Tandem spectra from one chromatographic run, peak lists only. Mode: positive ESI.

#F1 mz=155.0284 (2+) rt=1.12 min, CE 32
mz,intensity
54.092,12
55.730,11
67.054,16
70.065,18
81.034,17
84.081,22
109.026,22
109.041,37
109.101,22
110.072,100
111.056,16
137.022,63
138.054,21

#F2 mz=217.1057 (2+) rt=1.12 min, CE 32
mz,intensity
60.045,8
70.065,4
84.044,100
102.055,6
106.050,56
116.071,7
126.055,5
171.076,5
175.119,21
199.102,11
286.151,34
304.161,16

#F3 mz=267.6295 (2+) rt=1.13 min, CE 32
mz,intensity
56.050,21
70.065,17
74.060,100
76.039,59
84.045,68
88.039,25
102.055,15
110.072,13
112.087,9
115.086,6
116.071,16
140.070,15
156.077,7
157.060,18
158.093,13
168.067,11
172.060,10
175.119,49
181.060,12
185.092,16
203.103,36
208.103,7
221.104,9
228.098,15
231.096,13
249.099,13
250.090,12
258.624,6
267.629,10
286.153,9
287.137,7
304.162,78
305.165,9
415.192,15
433.205,56
434.209,8

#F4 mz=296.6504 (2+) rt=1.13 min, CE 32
mz,intensity
72.081,12
84.044,5
84.081,7
88.040,5
110.072,5
127.086,5
129.102,32
133.061,7
136.076,29
142.087,6
187.108,43
216.135,11
265.020,10
281.051,36
283.030,10
299.062,100
378.199,19

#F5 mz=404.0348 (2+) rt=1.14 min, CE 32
mz,intensity
84.045,4
84.081,8
129.018,8
129.102,6
134.005,5
135.002,6
144.008,6
147.029,6
147.992,5
156.993,8
167.011,5
175.025,6
180.000,31
181.997,6
185.092,7
189.005,23
212.008,100
212.509,9
213.088,5
248.992,5
423.007,5

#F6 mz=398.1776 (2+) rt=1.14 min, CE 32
mz,intensity
60.045,78
70.065,12
74.060,13
84.044,27
101.071,8
102.055,61
110.071,19
112.087,6
116.070,19
129.066,45
143.082,10
147.076,100
154.061,7
157.061,24
158.093,16
171.076,12
175.072,56
175.119,43
203.105,6
244.092,10
269.122,7
293.134,23
302.143,28
302.644,7
304.161,39
311.145,7
336.651,14
380.164,14
380.672,7
389.171,10
433.199,26
490.219,7
534.255,19
621.286,49
622.291,10
708.310,6

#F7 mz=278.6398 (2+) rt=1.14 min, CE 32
mz,intensity
56.050,15
58.065,11
74.060,85
84.045,78
84.081,31
85.048,35
95.061,19
102.055,29
103.058,9
110.071,41
120.066,38
129.102,23
130.050,37
131.053,26
136.089,54
148.061,25
149.023,11
149.064,19
155.118,8
164.082,22
183.119,13
196.080,10
203.631,9
205.988,7
206.123,13
214.091,12
225.646,17
242.085,75
243.088,11
247.641,11
256.645,78
257.147,18
260.095,100
261.094,13
292.176,28
411.234,19

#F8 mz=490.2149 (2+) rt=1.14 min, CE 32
mz,intensity
84.045,9
84.081,20
88.039,10
102.055,5
110.072,40
129.102,26
133.061,23
148.061,3
167.093,6
178.062,3
195.088,16
226.080,3
227.068,5
244.093,11
249.097,3
266.160,4
267.108,3
276.156,11
288.145,3
304.153,3
314.135,5
323.182,3
350.659,5
413.211,3
416.689,15
417.189,6
424.193,6
425.693,3
432.696,3
470.233,3
481.209,9
481.706,8
482.202,3
490.216,100
607.289,4
704.272,3

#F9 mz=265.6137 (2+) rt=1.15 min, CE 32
mz,intensity
56.050,10
72.937,9
74.060,100
84.044,51
84.080,6
85.028,17
88.039,10
90.947,13
96.044,4
101.070,4
102.054,15
110.072,8
113.072,6
120.066,8
129.102,5
130.050,14
130.979,9
132.958,13
136.039,7
141.066,5
150.968,6
158.093,10
160.954,14
202.584,7
202.963,9
211.096,22
211.595,4
221.104,5
226.584,5
243.643,12
246.952,14
252.095,4
269.124,10
283.030,11
324.083,5
384.153,8

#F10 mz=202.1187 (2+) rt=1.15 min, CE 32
mz,intensity
55.055,14
60.056,5
70.065,27
72.081,100
72.937,4
74.060,5
84.045,21
84.081,7
85.028,5
100.039,6
101.071,6
102.055,16
112.040,5
112.088,12
114.067,5
115.086,4
130.051,20
138.055,4
140.070,18
142.049,13
148.060,8
156.066,8
156.102,8
157.108,6
158.045,9
168.065,5
175.120,15
184.061,6
185.097,6
219.967,5
239.150,16
245.112,5
286.151,9
287.135,13
304.161,63
305.164,8

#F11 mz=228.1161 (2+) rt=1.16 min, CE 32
mz,intensity
56.050,21
58.066,10
74.060,100
81.045,7
84.045,11
84.081,41
95.060,32
102.056,18
110.071,38
120.066,9
125.072,10
129.102,13
136.087,86
138.103,10
155.117,8
155.598,13
164.083,53
165.080,7
166.606,7
173.129,9
174.606,13
175.122,16
181.109,10
183.121,13
188.603,27
197.116,7
197.612,12
206.121,35
210.076,27
211.991,7
230.001,7
247.156,15
248.163,9
275.151,15
292.179,19
310.188,28

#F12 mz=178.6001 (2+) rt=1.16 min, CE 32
mz,intensity
60.045,5
69.070,11
86.096,68
110.071,100
129.019,8
138.066,6
156.077,8
225.099,25
243.109,28

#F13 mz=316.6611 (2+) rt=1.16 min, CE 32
mz,intensity
84.045,5
84.081,100
110.071,55
129.102,10
136.076,41
156.077,4
165.055,10
182.081,14
203.614,14
212.127,5
217.611,4
297.156,5
305.136,5
308.148,37
308.649,10
316.661,32
319.140,14
323.145,6
451.241,5
504.221,9

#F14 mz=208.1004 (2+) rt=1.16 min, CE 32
mz,intensity
52.011,26
52.018,26
84.044,100
116.049,19
162.055,59
175.119,18
180.065,65
286.154,30

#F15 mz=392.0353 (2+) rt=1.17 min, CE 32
mz,intensity
60.045,17
84.045,16
84.081,13
87.944,11
88.952,14
103.939,8
105.065,9
105.955,10
110.071,18
129.019,9
129.102,15
130.964,8
143.971,14
144.007,8
147.029,7
147.966,7
149.023,29
156.997,8
159.966,25
169.036,36
171.968,10
175.024,7
180.000,30
181.997,7
189.005,23
196.060,24
212.008,100
212.511,7
213.087,8
248.991,7
308.122,12
338.135,9
356.146,8
374.158,10
404.996,7
423.008,9

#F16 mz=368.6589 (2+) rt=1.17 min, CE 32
mz,intensity
60.045,100
70.029,7
70.065,12
74.060,11
84.044,15
102.055,9
105.066,21
112.087,8
115.050,16
116.071,12
138.054,7
157.061,18
158.092,12
171.076,8
175.119,44
185.057,10
189.087,6
202.082,9
203.067,23
231.098,8
279.629,8
304.164,43
307.137,8
307.626,15
316.139,13
325.139,8
350.649,11
359.162,8
359.655,24
368.660,17
415.194,8
433.204,35
534.252,32
535.253,7
614.244,6
649.287,11

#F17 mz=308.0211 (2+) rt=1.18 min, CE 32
mz,intensity
124.998,10
129.019,19
134.005,10
135.002,17
139.002,8
140.986,6
144.008,17
147.029,7
147.991,17
156.995,19
158.996,10
167.011,15
170.996,4
175.025,7
180.000,79
180.501,7
181.997,18
186.992,7
189.005,62
189.508,8
191.002,5
212.008,100
212.509,13
230.983,8
248.992,7

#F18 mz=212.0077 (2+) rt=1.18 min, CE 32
mz,intensity
59.049,7
80.002,9
89.007,9
92.991,17
101.997,28
111.002,10
115.995,13
122.013,14
125.001,39
131.019,6
134.005,52
135.002,48
137.000,9
140.985,18
143.008,7
144.008,35
146.005,9
147.992,62
148.493,7
149.989,19
156.997,90
157.499,11
158.995,35
166.002,9
166.965,10
167.999,9
170.995,10
180.000,100
180.503,13
181.998,10
184.976,7
186.992,6
189.005,16
195.076,15
230.980,9
248.992,17

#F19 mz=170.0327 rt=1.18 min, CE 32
mz,intensity
98.035,4
99.039,7
126.029,7
127.033,25
139.002,4
141.041,23
142.043,100
152.005,7
153.012,57

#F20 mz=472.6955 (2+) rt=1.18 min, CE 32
mz,intensity
70.065,8
110.071,5
112.087,7
166.114,7
175.119,12
230.635,5
280.090,18
408.702,34
409.203,11
414.702,17
415.201,6
423.707,100
424.208,31
472.695,6

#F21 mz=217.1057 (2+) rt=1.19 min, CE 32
mz,intensity
60.045,6
70.065,6
84.044,100
102.055,9
116.070,8
143.580,5
154.061,5
175.119,29
199.097,17
286.151,43
287.152,6
304.160,18

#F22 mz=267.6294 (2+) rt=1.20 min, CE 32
mz,intensity
56.050,28
70.065,16
74.060,100
76.039,72
84.044,84
88.039,27
102.055,16
110.071,46
116.071,19
130.051,9
140.070,15
156.077,31
157.060,16
158.093,17
168.066,12
169.035,13
172.061,20
175.119,59
176.083,17
181.062,9
185.093,14
203.103,38
221.103,39
223.010,10
228.097,16
231.097,16
232.080,12
248.993,11
249.098,59
250.094,27
286.152,12
304.162,83
305.166,10
415.196,14
433.203,56
434.207,9

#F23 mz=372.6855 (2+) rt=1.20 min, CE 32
mz,intensity
70.029,6
70.065,5
74.060,6
84.045,22
84.081,15
87.055,5
88.040,6
101.071,2
102.055,2
110.071,3
112.087,3
115.087,2
129.102,13
130.086,5
139.050,3
147.113,4
155.081,2
166.098,4
175.120,3
181.061,9
199.071,4
203.102,2
227.065,4
229.128,2
240.137,3
251.145,3
259.655,5
260.156,2
276.167,3
303.213,3
363.681,6
364.176,4
372.685,100
404.264,6
514.274,2
616.266,2

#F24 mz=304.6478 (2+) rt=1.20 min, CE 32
mz,intensity
56.050,8
60.045,26
60.056,11
70.065,33
74.060,48
84.044,36
84.081,22
88.040,25
102.055,13
106.050,100
116.071,16
126.056,27
129.102,78
130.980,16
132.958,8
140.069,12
154.058,9
157.061,15
158.092,10
171.076,25
175.119,68
181.061,16
185.092,9
193.081,10
199.006,9
199.070,15
203.102,34
216.134,21
231.095,12
245.115,9
268.093,41
269.130,10
287.136,24
295.643,13
304.649,14
378.198,32

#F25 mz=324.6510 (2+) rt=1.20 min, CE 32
mz,intensity
70.029,14
70.066,17
72.081,54
74.060,14
84.044,73
84.081,36
87.056,51
88.039,31
97.029,100
102.055,16
110.071,37
112.052,34
112.087,13
116.071,14
129.067,18
129.102,42
143.082,13
158.093,13
171.076,12
175.119,44
182.093,22
188.103,21
201.123,12
268.608,11
272.621,14
285.613,17
286.149,15
293.136,31
304.162,56
307.626,14
315.647,31
316.145,22
350.855,11
415.189,14
433.204,37
544.230,14

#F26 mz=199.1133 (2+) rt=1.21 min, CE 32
mz,intensity
69.070,13
84.045,11
86.096,100
110.071,28
129.066,8
135.026,9
153.037,5
156.041,6
156.077,27
157.072,22
176.081,7
181.072,63
220.118,14
221.103,21
248.114,20
249.099,36
250.101,4
266.125,11
267.108,24

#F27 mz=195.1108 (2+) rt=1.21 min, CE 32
mz,intensity
55.055,4
60.056,8
70.065,9
72.081,12
84.044,5
88.039,17
98.024,4
99.092,9
110.024,8
116.071,10
125.071,16
127.087,24
129.019,8
130.097,5
131.023,11
139.003,4
141.007,7
142.083,4
152.071,34
153.067,6
158.093,8
175.119,100
176.121,7
187.108,12
274.188,11

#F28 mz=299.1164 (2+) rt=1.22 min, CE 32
mz,intensity
73.047,5
84.045,19
88.040,15
110.071,63
112.039,5
114.055,7
129.066,5
136.039,19
140.035,18
153.066,6
156.077,37
158.043,8
159.076,5
167.063,5
176.081,5
198.087,5
203.064,8
215.572,13
221.104,11
229.569,13
238.083,7
246.596,6
247.087,6
249.098,17
250.086,5
265.020,16
266.124,5
267.009,7
267.109,21
268.609,5
281.051,100
283.037,29
285.028,9
290.604,9
301.060,64
395.168,9

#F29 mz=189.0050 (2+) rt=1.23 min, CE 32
mz,intensity
72.081,9
89.007,9
92.991,5
101.997,18
111.007,21
116.071,7
117.074,6
118.075,13
125.001,8
134.005,13
135.002,7
135.992,4
139.003,100
140.986,4
144.008,5
147.992,19
157.016,30
158.996,10
184.976,6
202.987,4

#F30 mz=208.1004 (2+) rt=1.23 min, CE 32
mz,intensity
70.065,7
84.044,100
116.071,9
154.062,4
175.119,21
199.096,4
269.124,4
286.151,32
287.146,4
304.162,12

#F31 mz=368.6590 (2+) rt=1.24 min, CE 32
mz,intensity
60.045,100
70.029,9
70.065,12
74.060,13
84.045,16
84.081,9
102.055,12
105.066,23
110.072,7
112.087,7
115.050,12
116.071,11
126.055,7
129.101,8
157.061,16
158.092,12
171.077,8
175.119,43
185.056,7
189.087,6
200.055,7
203.066,24
203.103,7
231.097,8
279.630,9
304.165,40
307.625,18
316.138,12
325.143,8
350.651,10
359.655,24
368.659,17
415.196,9
433.205,33
534.251,29
649.281,11

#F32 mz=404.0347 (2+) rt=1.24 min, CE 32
mz,intensity
84.081,5
129.019,7
129.102,4
134.005,5
144.008,8
147.029,6
147.992,6
156.993,8
167.011,6
175.025,7
180.000,32
181.997,7
189.005,28
212.008,100
212.509,9
248.993,4

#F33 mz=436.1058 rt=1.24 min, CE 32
mz,intensity
70.942,6
87.944,11
88.953,10
103.939,6
105.956,4
128.983,4
129.956,5
130.963,7
143.970,10
147.966,6
156.979,6
159.966,18
171.966,7
215.017,20
226.069,5
244.079,100
327.970,4
391.989,7

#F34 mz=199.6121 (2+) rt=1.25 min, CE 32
mz,intensity
69.070,14
84.045,5
86.096,100
87.100,6
110.071,29
129.066,7
155.081,5
156.077,26
157.074,4
176.082,8
181.071,8
183.076,9
220.119,17
221.103,21
248.115,21
249.099,34
250.100,5
266.125,12
267.109,24

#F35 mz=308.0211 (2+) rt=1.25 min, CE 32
mz,intensity
125.000,10
129.019,15
134.006,7
135.002,14
139.004,6
140.986,5
144.008,15
147.030,8
147.992,16
149.990,6
156.994,16
158.996,7
167.011,10
175.025,7
180.000,72
180.501,10
181.997,15
186.993,7
189.005,55
189.508,6
191.004,5
212.008,100
212.508,11
230.983,6
248.994,5

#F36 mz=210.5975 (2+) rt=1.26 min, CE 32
mz,intensity
56.050,14
58.065,5
74.060,46
84.044,16
110.071,45
129.018,6
136.076,11
156.077,100
157.080,6
166.062,5
228.113,5
273.134,7
299.114,8
301.130,19
319.140,23

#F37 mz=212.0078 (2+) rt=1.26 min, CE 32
mz,intensity
74.060,9
80.002,8
89.008,10
92.991,19
101.997,24
110.071,9
111.003,10
115.994,15
122.012,12
125.001,42
134.005,50
135.002,50
137.000,8
140.985,19
144.008,36
146.005,8
147.992,60
148.494,8
149.989,14
156.078,11
156.997,86
157.079,9
157.499,10
158.995,28
166.001,9
166.965,11
168.000,9
170.994,11
180.000,100
180.502,10
181.998,10
186.991,7
189.005,14
195.077,7
230.980,10
248.992,13

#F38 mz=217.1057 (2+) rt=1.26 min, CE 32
mz,intensity
70.065,5
84.045,100
102.055,8
116.071,16
154.060,5
175.120,27
195.078,5
198.980,4
199.095,17
269.128,5
286.150,47
287.150,4
304.162,20

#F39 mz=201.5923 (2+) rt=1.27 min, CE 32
mz,intensity
56.050,47
58.065,20
84.045,26
107.049,6
110.071,71
136.076,13
156.077,100
157.080,5
166.061,5
228.113,8
273.135,7
299.113,14
301.129,12
319.141,9
345.117,4

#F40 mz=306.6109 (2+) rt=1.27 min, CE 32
mz,intensity
56.050,23
58.066,8
74.060,54
84.044,24
110.072,29
136.075,7
156.077,79
157.080,4
197.961,4
201.593,58
202.093,16
210.598,100
211.099,19
228.112,4
262.079,4
273.133,6
287.959,12
299.111,5
301.129,19
319.141,62
320.145,10
345.117,9

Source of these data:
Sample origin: Homo sapiens
Acquired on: Thermo Q Exactive HF-X Orbitrap
Study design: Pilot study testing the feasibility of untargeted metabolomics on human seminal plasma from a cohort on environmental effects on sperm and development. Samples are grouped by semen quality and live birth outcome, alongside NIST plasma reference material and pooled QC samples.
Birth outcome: Not-live birth
Clinical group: low semen quality
Material: seminal plasma
Run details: seminal quality: LSQ
Title: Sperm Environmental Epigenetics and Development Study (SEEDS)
